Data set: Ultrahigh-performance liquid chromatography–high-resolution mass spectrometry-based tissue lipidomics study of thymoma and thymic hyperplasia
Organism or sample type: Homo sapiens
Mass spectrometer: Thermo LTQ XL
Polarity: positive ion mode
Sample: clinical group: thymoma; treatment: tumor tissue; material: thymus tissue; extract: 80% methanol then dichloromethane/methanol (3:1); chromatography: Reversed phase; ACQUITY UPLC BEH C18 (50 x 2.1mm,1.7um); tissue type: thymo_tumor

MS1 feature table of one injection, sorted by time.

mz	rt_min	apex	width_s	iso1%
759.360	7.08	1.8e4	8	-
909.544	7.08	1.5e4	7	-
200.030	7.10	5.3e4	5	-
758.446	7.10	3.6e4	9	96
732.573	7.10	2.6e4	8	-
758.665	7.11	1.1e5	5	43
198.168	7.11	7.8e4	7	-
766.503	7.11	2.5e4	19	-
784.320	7.11	2.4e4	10	-
760.481	7.11	2.1e4	7	-
241.597	7.11	1.9e4	10	-
931.606	7.11	1.6e4	10	-
784.487	7.14	7.0e4	20	-
759.627	7.14	4.1e4	20	-
758.803	7.14	2.7e4	8	-
618.483	7.14	2.2e4	10	-
784.272	7.14	1.7e4	5	-
191.646	7.14	1.6e4	9	-
784.515	7.16	1.4e5	13	-
784.699	7.16	7.2e4	15	-
758.472	7.16	5.8e4	12	-
784.407	7.16	3.8e4	6	56
784.768	7.16	3.6e4	13	38
429.503	7.16	3.6e4	11	-
800.130	7.16	3.3e4	57	-
786.541	7.16	2.9e4	19	-
785.464	7.16	2.8e4	15	-
902.572	7.16	2.4e4	9	-
784.849	7.16	2.2e4	9	-
785.726	7.16	1.9e4	6	-
784.667	7.17	8.9e4	11	-
705.576	7.17	5.6e4	19	-
766.599	7.17	5.5e4	11	71
784.724	7.17	5.0e4	13	42
793.608	7.17	3.7e4	7	-
192.978	7.17	1.6e4	11	-
787.144	7.17	1.6e4	14	-
192.984	7.17	1.5e4	7	-
627.489	7.17	1.5e4	6	-
758.641	7.18	1.1e5	15	-
788.594	7.18	8.6e4	17	-
784.459	7.18	5.4e4	13	72
786.556	7.18	3.7e4	11	-
784.358	7.18	2.9e4	15	-
784.337	7.18	2.9e4	10	104
844.620	7.18	2.7e4	17	-
767.613	7.18	2.5e4	9	-
718.565	7.18	1.9e4	8	-
725.531	7.18	1.5e4	24	-
784.649	7.20	1.5e5	17	52
784.450	7.20	6.5e4	8	47
784.468	7.20	5.8e4	16	77
758.693	7.20	4.1e4	16	-
785.754	7.20	2.6e4	15	-
784.935	7.20	2.3e4	8	-
196.274	7.20	2.0e4	10	-
784.882	7.20	2.0e4	7	-
823.543	7.20	1.7e4	22	-
174.354	7.20	1.6e4	17	-
775.547	7.21	1.7e5	13	27
784.535	7.21	1.4e5	17	-
784.658	7.21	1.4e5	11	44
784.690	7.21	1.1e5	7	-
785.645	7.21	8.6e4	19	-
784.479	7.21	8.5e4	15	42
785.520	7.21	6.6e4	14	35
762.528	7.21	5.0e4	23	-
784.383	7.21	4.4e4	11	144
784.807	7.21	2.9e4	11	41
785.713	7.21	2.8e4	15	-
784.233	7.21	2.1e4	3	-
174.243	7.21	2.0e4	13	-
788.557	7.21	1.8e4	6	-
283.839	7.21	1.8e4	15	-
784.393	7.23	3.7e4	12	60
785.704	7.23	3.0e4	7	-
784.313	7.23	2.3e4	10	104
783.073	7.23	1.6e4	9	-
784.491	7.24	5.5e4	8	65
785.683	7.24	4.2e4	15	-
784.349	7.26	3.0e4	9	-
716.495	7.26	2.3e4	6	-
784.248	7.26	2.1e4	7	-
878.574	7.26	1.7e4	17	-
810.677	7.27	2.5e4	6	-
784.277	7.27	2.3e4	6	-
810.533	7.29	3.3e4	23	-
815.550	7.29	3.3e4	10	-
759.475	7.29	2.3e4	3	-
784.267	7.29	2.2e4	8	-
832.582	7.30	3.9e4	16	-
429.509	7.30	3.0e4	8	-
601.487	7.30	3.0e4	17	-
799.594	7.30	2.4e4	8	-
784.258	7.30	2.2e4	14	113
718.560	7.30	2.0e4	5	-
618.492	7.30	1.9e4	8	-
315.559	7.30	1.7e4	8	-
241.600	7.30	1.7e4	8	-
692.559	7.32	1.7e5	12	36
838.557	7.32	1.4e5	17	51
785.633	7.32	7.0e4	17	-
784.433	7.32	3.9e4	6	-
759.530	7.32	3.3e4	10	-
202.653	7.32	3.0e4	15	-
758.701	7.32	2.9e4	9	-
763.532	7.32	2.4e4	14	-
705.607	7.32	2.0e4	3	-
814.548	7.33	1.3e5	15	-
782.595	7.33	3.3e4	12	-
764.521	7.33	2.9e4	16	-
748.547	7.33	2.6e4	7	-
438.466	7.33	2.3e4	12	-
575.473	7.33	2.0e4	21	-
704.595	7.33	1.8e4	9	-
810.638	7.34	9.9e4	15	48
810.560	7.34	9.1e4	17	44
882.597	7.34	5.5e4	12	-
814.611	7.34	3.3e4	12	-
602.504	7.34	3.2e4	6	-
966.392	7.34	2.5e4	8	-
833.585	7.34	2.5e4	16	-
170.066	7.34	2.4e4	10	-
822.598	7.36	1.3e5	12	49
810.690	7.36	2.9e4	5	-
759.490	7.36	1.9e4	8	-
682.540	7.36	1.9e4	14	-
198.165	7.37	6.9e4	8	-
200.039	7.37	4.4e4	7	-
756.555	7.37	2.6e4	22	-
856.566	7.37	2.2e4	9	-
142.026	7.37	1.9e4	16	-
602.492	7.37	1.9e4	22	-
200.041	7.39	2.5e4	9	-
863.563	7.39	1.9e4	15	59
785.533	7.40	2.8e4	11	-
782.536	7.40	2.2e4	8	-
786.558	7.40	2.1e4	8	-
808.637	7.40	1.6e4	13	-
860.614	7.42	1.4e5	13	57
494.565	7.42	5.3e4	10	35
200.034	7.42	4.6e4	20	-
782.606	7.42	2.1e4	14	-
759.645	7.42	1.9e4	14	-
878.574	7.42	1.5e4	20	-
800.557	7.43	4.5e4	9	70
785.655	7.43	3.5e4	9	-
429.501	7.43	2.8e4	4	-
746.590	7.43	2.4e4	10	-
785.671	7.43	1.9e4	5	-
618.480	7.43	1.7e4	4	-
768.560	7.45	9.7e4	5	-
705.577	7.45	4.5e4	43	-
392.287	7.45	2.1e4	38	-
907.599	7.46	2.0e4	29	-
807.636	7.48	3.9e4	11	-
795.584	7.48	3.0e4	6	-
732.572	7.48	1.7e4	8	-
601.499	7.49	2.1e4	10	-
192.150	7.49	2.1e4	15	-
198.161	7.50	6.3e4	11	-
742.602	7.50	4.7e4	14	50
769.569	7.50	4.1e4	9	-
769.627	7.50	3.8e4	10	-
788.562	7.50	3.5e4	10	72
798.614	7.50	2.4e4	4	-
832.559	7.50	2.0e4	13	-
764.556	7.50	1.9e4	11	-
795.632	7.52	4.6e4	5	-
768.519	7.52	2.7e4	15	-
794.696	7.52	2.7e4	4	-
794.510	7.52	2.5e4	9	-
794.706	7.52	2.2e4	9	-
758.496	7.52	2.1e4	7	-
104.070	7.52	1.6e4	17	-
767.600	7.52	1.6e4	5	-
784.529	7.53	3.6e4	17	-
814.558	7.55	9.3e4	17	51
836.542	7.55	6.4e4	23	-
816.585	7.55	4.8e4	11	51
784.636	7.55	4.6e4	5	-
198.654	7.55	3.1e4	11	-
855.578	7.55	2.4e4	22	-
758.485	7.55	2.0e4	12	-
184.073	7.56	3.0e4	16	-
770.573	7.56	2.3e4	14	-
758.470	7.56	1.7e4	8	-
304.300	7.56	1.5e4	42	-
794.501	7.58	2.1e4	7	-
819.571	7.58	1.9e4	12	-
770.557	7.58	1.7e4	4	-
274.274	7.58	1.5e4	18	-
818.566	7.59	2.0e4	19	-
794.583	7.61	1.0e5	17	44
784.508	7.61	3.0e4	9	-
429.506	7.61	2.4e4	8	-
784.490	7.61	2.1e4	16	-
758.461	7.61	1.6e4	14	-
854.574	7.62	5.4e4	10	-
796.527	7.62	1.6e4	8	-
